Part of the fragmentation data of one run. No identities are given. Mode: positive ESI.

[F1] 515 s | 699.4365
vs (>50%): 699.4371 | m (5-20%): 670.9396 670.4379 | w (<5%): 671.4350 644.0692 640.0543 639.7391 639.4034 505.2716 447.2573 447.2419 446.7677 374.2051 371.2250 313.1916 301.1344 117.0865 108.0841

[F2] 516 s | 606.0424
vs (>50%): 606.0417 | m (5-20%): 604.3810 603.3865 597.3268 585.7822 581.3555 563.3535 507.3327 491.2841 481.2485 447.2759 433.2449 389.2419 382.1949 375.2090 | w (<5%): 233.1698

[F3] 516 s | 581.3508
vs (>50%): 581.3506 | m (5-20%): 563.3527 454.7582 451.2454 447.2777 433.2636 425.2258 421.1837 411.7337 389.2390 384.7262 371.2246 363.1497 313.1877 255.1524 175.1257 117.0872 103.0338

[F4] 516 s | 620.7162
vs (>50%): 620.7143 | s (20-50%): 558.0018 540.9911 539.9886 477.9751 | m (5-20%): 566.0331 505.3131 495.9879 475.9760 455.9756 447.2900 415.9579 413.9691 393.9583 389.2396 331.9509 331.2068 117.0864

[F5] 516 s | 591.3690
vs (>50%): 591.3641 | m (5-20%): 588.6755 567.0054 566.6766 498.2940 476.2718 469.7758 469.2648 447.2782 437.2254 429.2573 419.2397 389.2380 317.1838 313.1855 233.1660 177.1103 117.0883

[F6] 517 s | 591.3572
vs (>50%): 591.3548 | m (5-20%): 589.0033 588.6691 567.3096 563.3500 556.3255 505.3101 498.7792 498.2887 487.2951 447.2657 440.2507 389.2365 360.1802 313.1854 175.1248 157.1140 | w (<5%): 506.3104

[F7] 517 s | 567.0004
vs (>50%): 567.0003 | m (5-20%): 547.6794 547.3266 532.6479 505.3073 490.7715 390.2381 389.2314 374.1869 371.2195 331.1909 319.1168 175.1223 158.9543 118.0875 117.0823 115.0679 103.0347

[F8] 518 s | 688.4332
vs (>50%): 684.7372 679.3873 621.3506 563.3168 505.2683 447.2393 389.1942 117.0855 | s (20-50%): 685.4114 685.0875 564.3129 448.2335 389.2258 313.1857 255.1404 175.1248 117.0493 97.0627

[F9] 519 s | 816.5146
vs (>50%): 816.5144 | w (<5%): 814.9890 813.9962 788.0182 787.5119 505.3280 391.2183 391.1825 389.2450 331.2042 186.1163 175.1291 157.1168 131.0669 117.0894 115.0719 103.0345 89.0561

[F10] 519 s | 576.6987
vs (>50%): 576.6961 | m (5-20%): 421.2042 389.2393 372.2349 367.2052 331.1989 175.1303 | w (<5%): 574.3381 534.8335 509.2895 476.7798 451.2323 429.2659 360.2001 313.1945 233.1665 177.1110 131.0672

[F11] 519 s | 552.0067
vs (>50%): 552.0046 | s (20-50%): 117.0864 | m (5-20%): 507.2648 479.2688 454.2717 447.2852 401.2413 391.1876 389.2422 387.2244 375.2225 334.1529 333.1414 331.2047 275.1039 175.1332 157.0970 99.0820

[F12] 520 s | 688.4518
vs (>50%): 685.1099 679.4066 629.7371 629.4053 621.3740 563.3257 448.2505 447.2438 389.2083 117.0885 117.0508 | s (20-50%): 685.4376 630.4075 630.0723 447.2807 313.1635 255.1560 115.0705

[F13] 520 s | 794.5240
vs (>50%): 794.5238 | w (<5%): 792.1756 766.0297 765.5217 757.5064 563.3671 463.2625 447.2910 419.2580 405.2111 347.1695 331.2119 302.2149 233.1763 163.1028 117.0913 108.0861 103.0365

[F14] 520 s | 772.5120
vs (>50%): 772.5112 | w (<5%): 767.4733 747.8394 744.5169 743.5154 651.3937 535.3151 477.2671 447.2942 361.1883 233.1764 175.1338 147.0650 118.0957 117.0906 115.0755 103.0403 87.0424

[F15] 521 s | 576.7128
vs (>50%): 576.7123 | m (5-20%): 574.0211 509.2952 505.3439 461.3137 447.7784 447.2883 418.2534 393.2132 389.2513 371.2371 363.1689 349.1890 327.2333 305.9066 201.1075 119.1024 102.0686

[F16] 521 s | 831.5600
vs (>50%): 831.5607 | m (5-20%): 117.0920 | w (<5%): 828.5089 828.0354 827.5343 795.0252 769.5067 761.4864 603.4003 595.3719 447.3000 429.2852 331.2091 233.1794 175.1321 157.1216 133.0861 99.0801

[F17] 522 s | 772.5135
vs (>50%): 772.5132 | w (<5%): 747.4925 744.5098 744.0226 743.5068 607.3589 535.3131 419.2325 389.2554 361.1887 313.2029 303.1450 233.1761 157.1219 117.0911 108.0865 103.0390 87.0453

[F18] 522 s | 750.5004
vs (>50%): 750.5004 | m (5-20%): 747.8240 747.4879 | w (<5%): 748.8280 748.4952 748.1548 721.9928 721.4893 693.1476 549.3344 447.3059 433.2484 389.2515 375.2042 244.1720 175.1360 117.0909 103.0381

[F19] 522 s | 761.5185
vs (>50%): 759.5003 759.0074 758.4939 757.9831 651.4058 593.3520 535.3116 477.2664 419.2303 147.0696 | s (20-50%): 709.4306 594.3575 478.2704 389.2635 361.1895 205.1059 115.0764 103.0386

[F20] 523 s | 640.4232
vs (>50%): 640.4231 | m (5-20%): 638.7320 638.0714 637.7306 637.3953 621.4158 615.7302 585.7444 580.7299 520.3048 493.2932 389.2523 375.2014 371.2424 346.1794 331.2072 133.0857 117.0900

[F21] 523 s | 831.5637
vs (>50%): 831.5607 | m (5-20%): 827.5211 175.1319 | w (<5%): 828.0285 761.4857 448.2971 371.2454 361.1895 331.2011 313.2024 235.1643 215.1514 149.9904 131.0701 117.0922 115.0752 103.0382 89.0650

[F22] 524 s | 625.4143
vs (>50%): 625.4097 622.0367 | m (5-20%): 623.3967 623.0410 622.7198 622.1180 601.0554 541.0118 540.0178 539.3065 477.9890 475.9963 447.2971 411.2357 391.2355 389.2562 361.2224 103.0353

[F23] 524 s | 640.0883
vs (>50%): 640.0879 | m (5-20%): 638.5013 638.3713 638.0651 637.3967 621.4196 607.3665 597.3544 585.3981 581.0718 505.3425 490.2914 389.2572 368.2186 331.2203 115.0760 103.0353 99.0805

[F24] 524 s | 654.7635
vs (>50%): 654.7657 | m (5-20%): 653.0750 652.4203 652.0710 641.3958 535.3391 505.3366 504.3400 477.2908 447.2968 419.2609 389.2571 371.2448 332.2291 233.1775 221.1402 166.0874 87.0448

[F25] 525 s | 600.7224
vs (>50%): 600.7232 | m (5-20%): 582.0522 581.3935 563.3794 549.3617 523.2701 512.8239 447.2989 410.2720 403.2335 389.2516 345.2046 313.2077 177.1254 117.0913 115.0764 103.0394 101.0933

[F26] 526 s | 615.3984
vs (>50%): 615.3940 | s (20-50%): 447.2942 | m (5-20%): 612.4140 612.0855 596.7313 596.0576 586.3796 563.3896 553.3168 505.3424 491.3198 467.2827 433.2695 389.2585 331.2119 175.1350 144.0922 117.0911

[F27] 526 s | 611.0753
vs (>50%): 611.0726 | m (5-20%): 609.4001 608.3768 608.0473 564.3804 563.3488 535.3304 534.3138 505.3439 503.3305 447.2990 407.1930 389.2575 177.1177 133.0854 117.0960 115.0777 87.0441

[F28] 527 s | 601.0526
vs (>50%): 601.0516 | s (20-50%): 447.2895 | m (5-20%): 567.3334 505.3340 483.2831 476.2885 469.2906 451.2431 440.2654 433.2858 393.2169 389.2557 363.1671 342.2074 331.2109 175.1334 158.9646 133.0860

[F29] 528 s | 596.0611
vs (>50%): 596.0576 | m (5-20%): 594.3699 594.0367 593.7040 593.3716 563.3776 509.2926 505.3284 483.2870 476.2992 447.2891 429.2798 421.2127 389.2540 313.1986 133.0857 117.0904 103.0402

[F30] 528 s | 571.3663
vs (>50%): 571.3638 | m (5-20%): 569.3998 566.3821 552.0284 505.3324 449.2428 447.2946 438.2888 435.2249 390.2497 389.2485 334.1566 333.1558 331.2103 313.1933 285.1726 184.8898 175.1311

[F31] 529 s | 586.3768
vs (>50%): 586.3730 | s (20-50%): 566.7007 418.2509 389.2448 175.1315 | m (5-20%): 565.0157 563.3715 512.8288 505.3375 461.7704 447.2920 418.7523 371.2359 319.1390 315.2201 117.0917 115.0728 87.0441

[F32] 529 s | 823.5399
vs (>50%): 823.5411 | w (<5%): 811.4969 796.0588 795.0367 794.5368 766.4877 697.4243 563.3796 521.2983 447.2890 347.1805 233.1748 186.1233 175.1347 117.0900 115.0771 108.0840 103.0412

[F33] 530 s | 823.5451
vs (>50%): 823.5457 | w (<5%): 796.8647 794.5480 695.4180 679.4601 579.3414 519.3211 505.3417 448.3001 447.2984 405.2150 186.1235 175.1337 137.1052 117.0913 115.0752 103.0384 87.0418

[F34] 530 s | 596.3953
vs (>50%): 596.3926 | m (5-20%): 593.7037 593.3635 581.3518 505.3302 447.2929 389.2516 360.2083 313.2018 | w (<5%): 563.3742 535.3277 509.2922 483.2906 445.2842 418.2541 351.2176 349.1819 133.0859

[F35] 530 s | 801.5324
vs (>50%): 801.5320 | w (<5%): 798.0493 773.0255 772.5355 767.4896 753.4704 710.4431 593.3510 477.2657 447.2879 419.2266 389.2463 361.1897 177.1155 157.1218 117.0900 108.0861 87.0433

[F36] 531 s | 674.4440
vs (>50%): 674.4433 | s (20-50%): 670.9604 | m (5-20%): 671.7569 671.4620 615.0833 133.0862 | w (<5%): 672.4315 672.4132 641.4348 637.4196 619.7445 600.3558 564.3892 507.3106 451.2563 396.2344 393.2061 115.0746

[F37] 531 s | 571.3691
vs (>50%): 571.3694 | s (20-50%): 389.2510 331.2076 | m (5-20%): 565.4984 563.3820 512.3363 503.3274 483.7963 429.2794 334.1545 333.1542 313.2078 275.1172 255.0629 213.1221 184.8849 175.1379 135.1037

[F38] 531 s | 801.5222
vs (>50%): 801.5228 | w (<5%): 781.5084 772.5211 768.4701 767.4736 752.8167 651.3809 593.3421 535.3136 505.3328 447.2946 420.2306 361.1837 233.1720 205.1023 175.1314 117.0874 103.0364

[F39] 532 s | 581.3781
vs (>50%): 581.3759 | m (5-20%): 579.3431 578.6815 563.3729 425.7532 389.2516 371.2439 349.1854 331.2159 313.2035 117.0891 | w (<5%): 579.6957 578.3586 465.2632 387.2271 380.2452 255.1730 103.0349

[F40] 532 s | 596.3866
vs (>50%): 596.3862 | m (5-20%): 594.7263 577.0507 576.0267 563.3806 505.3230 465.2580 447.2919 447.2616 405.2058 395.2307 389.2467 349.1821 313.1959 133.0885 118.0919 117.0925 103.0391

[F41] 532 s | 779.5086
vs (>50%): 779.5079 | w (<5%): 751.0106 750.5012 722.4761 717.4655 607.3705 491.2767 433.2370 389.2502 375.1980 373.2339 233.1721 186.1277 177.1165 157.1200 117.0892 108.0840 103.0367

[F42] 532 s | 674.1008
vs (>50%): 674.1000 | m (5-20%): 672.4214 672.0771 671.9581 671.7415 671.4506 670.9459 670.4459 619.4006 233.1736 117.0898 | w (<5%): 671.4031 621.9023 621.0697 615.4075 614.7402 426.2620 389.2443

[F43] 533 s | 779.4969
vs (>50%): 779.4966 | w (<5%): 751.0000 750.4882 737.7944 737.4545 723.4329 607.3449 505.3288 503.2971 491.2658 447.2852 433.2316 389.2435 186.1192 175.1290 117.0881 115.0712 103.0352

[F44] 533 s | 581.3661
vs (>50%): 581.3666 | m (5-20%): 579.6870 579.3343 447.2767 389.2364 331.2006 313.1873 | w (<5%): 572.7824 563.3691 448.2782 448.2515 429.2729 301.1382 245.1155 174.0899 117.0872 103.0366 80.0530

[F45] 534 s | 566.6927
vs (>50%): 566.6915 | m (5-20%): 563.3621 537.3144 525.8381 519.3098 505.3265 479.2749 447.2897 421.2311 389.2481 384.2794 345.1996 331.2099 312.3200 175.1234 158.9584 133.0826 115.0711

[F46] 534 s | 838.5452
vs (>50%): 838.5433 | w (<5%): 836.0417 834.5142 809.0228 777.5191 725.4514 679.4360 670.4302 563.3577 549.3159 505.3282 447.2745 429.2677 319.1591 206.1307 175.1287 117.0879 108.0835

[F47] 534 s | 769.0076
vs (>50%): 767.4839 767.1479 766.8062 | s (20-50%): 766.4980 765.9962 765.4874 723.4346 708.1128 665.3962 607.3517 549.3170 491.2697 447.2805 433.2314 375.1887 299.1382 117.0872 103.0346

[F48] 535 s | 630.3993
vs (>50%): 630.3947 | m (5-20%): 628.3665 627.7086 627.3722 523.2932 505.3137 447.2775 407.1725 389.2386 133.0806 | w (<5%): 605.7068 563.3648 445.2677 433.2352 418.2229 331.2002 235.1124 175.1291

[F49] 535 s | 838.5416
vs (>50%): 838.5402 | w (<5%): 835.5164 725.4469 679.4416 667.4087 609.3628 563.3618 447.2569 377.2033 233.1696 215.1412 186.1183 177.1163 175.1302 157.1156 151.0828 117.0895 99.0755

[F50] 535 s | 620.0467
vs (>50%): 620.0472 | s (20-50%): 539.9911 | m (5-20%): 617.8942 557.9997 540.9947 479.2619 477.9768 455.9770 447.2792 425.2387 413.9671 393.9565 349.1767 331.9446 131.0674 117.0863 115.0762 87.0417

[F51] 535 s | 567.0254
vs (>50%): 567.0240 | s (20-50%): 158.9609 | m (5-20%): 564.0067 551.3367 539.2968 537.3127 490.2909 447.2814 389.2409 375.2308 343.2241 331.2102 328.1967 327.2167 226.9491 117.0551 99.0770 90.9738

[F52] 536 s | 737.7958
vs (>50%): 737.7945 | s (20-50%): 735.9681 735.4667 | m (5-20%): 699.9571 699.4587 691.4257 | w (<5%): 736.1381 736.1014 700.9676 700.4567 678.4380 659.4130 629.3793 557.3246 405.2502 403.2275 184.8861 108.0857

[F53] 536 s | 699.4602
vs (>50%): 699.4592 | w (<5%): 697.7186 679.4316 674.4303 643.3915 563.3589 505.3245 482.3045 448.2814 447.2813 389.2437 377.2042 331.2023 313.1882 186.1171 175.1281 166.0885 117.0890

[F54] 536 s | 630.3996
vs (>50%): 630.3975 | m (5-20%): 628.6386 628.3777 627.7104 627.3869 611.3504 505.3260 389.2371 313.1903 117.0865 | w (<5%): 628.0420 621.4037 606.3831 563.3602 447.2769 419.2305 361.2069 344.1971

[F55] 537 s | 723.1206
vs (>50%): 723.1198 | s (20-50%): 721.4681 | m (5-20%): 720.9655 | w (<5%): 720.7650 720.4607 720.1815 720.1017 711.4238 663.4397 565.3340 503.3138 432.2676 404.7314 360.2109 177.1072 175.1230 159.1336 144.0739

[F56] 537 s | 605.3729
vs (>50%): 605.3716 | m (5-20%): 115.0742 | w (<5%): 603.3876 586.7220 586.0468 563.3577 505.3342 491.2841 479.2349 447.2822 421.1910 359.2123 319.1332 175.1282 157.1155 133.0813 99.0777 87.0406

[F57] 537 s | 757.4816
vs (>50%): 757.4814 | w (<5%): 755.4357 737.4557 729.4803 728.9822 728.4854 708.7673 698.4355 697.7848 679.4335 505.3245 447.2860 447.2480 331.2010 186.1211 175.1284 157.1170 117.0860

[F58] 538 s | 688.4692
vs (>50%): 621.4056 563.3622 505.3204 447.2800 389.2422 331.1993 313.1913 117.0886 | s (20-50%): 679.4462 564.3627 448.2885 445.2651 429.2750 233.1705 197.1107 175.1299 133.0833 115.0727

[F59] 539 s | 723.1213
vs (>50%): 723.1196 | s (20-50%): 721.4665 | m (5-20%): 720.9718 720.4699 694.9451 679.4109 664.1022 663.7656 663.4310 637.3891 635.3669 571.3320 505.3199 461.2656 301.1526 255.1512 166.0920 89.0589

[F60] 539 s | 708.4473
vs (>50%): 708.4437 | m (5-20%): 706.9470 706.4498 705.4493 670.4339 393.2035 338.1940 305.1476 233.1703 221.1348 177.1074 133.0834 117.0874 115.0718 108.0804 87.0410 | w (<5%): 535.3235 421.2303

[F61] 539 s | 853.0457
vs (>50%): 853.0457 | w (<5%): 846.6239 753.4318 637.3597 580.3270 521.2886 425.3014 389.2439 371.2289 347.1610 233.1701 175.1312 157.1157 117.0913 115.0739 108.0822 103.0354 87.0421

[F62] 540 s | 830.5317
vs (>50%): 830.5291 | w (<5%): 825.5098 769.4765 709.4076 651.3745 621.4034 564.3604 535.2999 477.2559 389.2370 331.2024 205.1018 175.1306 157.1157 117.0868 115.0726 108.0814 103.0359

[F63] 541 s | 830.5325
vs (>50%): 830.5339 | w (<5%): 771.1429 651.3787 505.3260 477.2584 447.2832 361.1779 233.1705 205.1072 186.1232 175.1282 166.1237 157.0984 117.0892 115.0716 103.0364 101.0583 87.0402

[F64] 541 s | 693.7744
vs (>50%): 693.7748 | m (5-20%): 117.0883 | w (<5%): 691.7499 691.4424 690.7524 687.9025 683.4093 634.7403 634.0746 563.3637 505.3156 447.2868 389.2409 380.2404 313.1968 227.1217 133.0828 97.0637

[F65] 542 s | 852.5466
vs (>50%): 852.5436 | w (<5%): 850.8415 824.0433 811.4799 695.4070 637.3622 517.3146 477.2861 447.2846 389.2473 313.1912 244.1606 233.1705 215.1388 165.0825 117.0879 115.0716 103.0355

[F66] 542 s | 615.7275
vs (>50%): 615.7279 | m (5-20%): 563.3513 521.2874 505.3200 447.7638 447.2838 393.2079 389.2421 349.1760 329.2357 233.1713 177.1117 | w (<5%): 581.3411 578.3461 491.2743 417.2578 375.1908 117.0880

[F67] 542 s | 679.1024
vs (>50%): 679.0989 | w (<5%): 677.0582 667.4033 615.3884 520.2908 476.2911 462.2570 449.2633 447.2860 437.2316 371.2364 349.1793 327.2130 233.1681 133.0851 117.0880 115.0724 89.0582

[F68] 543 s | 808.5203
vs (>50%): 808.5208 | w (<5%): 786.1685 779.5229 621.4064 607.3507 549.3164 505.3231 491.2789 447.2882 375.1904 317.1488 233.1702 175.1312 157.1172 117.0886 115.0742 103.0377 99.0787

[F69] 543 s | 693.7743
vs (>50%): 693.7747 | m (5-20%): 691.0869 621.4030 | w (<5%): 691.7711 691.7371 649.7458 634.4114 622.3992 491.3175 477.2834 447.2809 389.2441 375.2292 175.1303 166.0860 144.0727 117.0875 87.0405

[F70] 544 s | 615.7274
vs (>50%): 615.7228 | m (5-20%): 593.3361 535.3245 519.8184 506.3220 505.3236 481.2827 477.2566 448.2883 417.7413 389.2419 380.2313 380.2022 329.2396 197.1078 133.0829 117.0875 115.0730

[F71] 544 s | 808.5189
vs (>50%): 808.5198 | w (<5%): 780.0289 725.4354 723.4481 563.3751 505.3153 448.2920 447.2842 433.2305 389.2433 233.1719 215.1440 175.1290 117.0902 117.0530 115.0716 108.0826 99.0769

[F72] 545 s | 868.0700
vs (>50%): 868.0696 | m (5-20%): 866.5405 864.5438 | w (<5%): 864.8730 783.4907 668.4100 621.4021 609.3685 551.3353 493.2873 461.2689 447.2873 375.1936 255.1514 206.1343 157.1192 117.0876 99.0771

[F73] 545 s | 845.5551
vs (>50%): 845.5543 | w (<5%): 843.5123 842.5608 842.0223 797.5103 756.8325 739.4662 449.2587 447.2783 368.4251 331.2027 244.1603 233.1689 177.1084 175.1303 158.1189 117.0886 99.0805

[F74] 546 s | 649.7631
vs (>50%): 649.7603 | m (5-20%): 647.0757 447.2902 117.0908 | w (<5%): 647.4158 646.4570 629.3965 519.3271 507.3202 505.3276 454.2866 391.2299 389.2135 233.1767 177.1124 175.1328 157.1216 133.0839

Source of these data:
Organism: Mus musculus
Mass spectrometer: maXis
Treatment: GOS in drinking water
Treatment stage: Treatment
Time: day of treatment: d4
Material: feces
Method: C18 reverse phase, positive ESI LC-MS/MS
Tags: Metabolomics
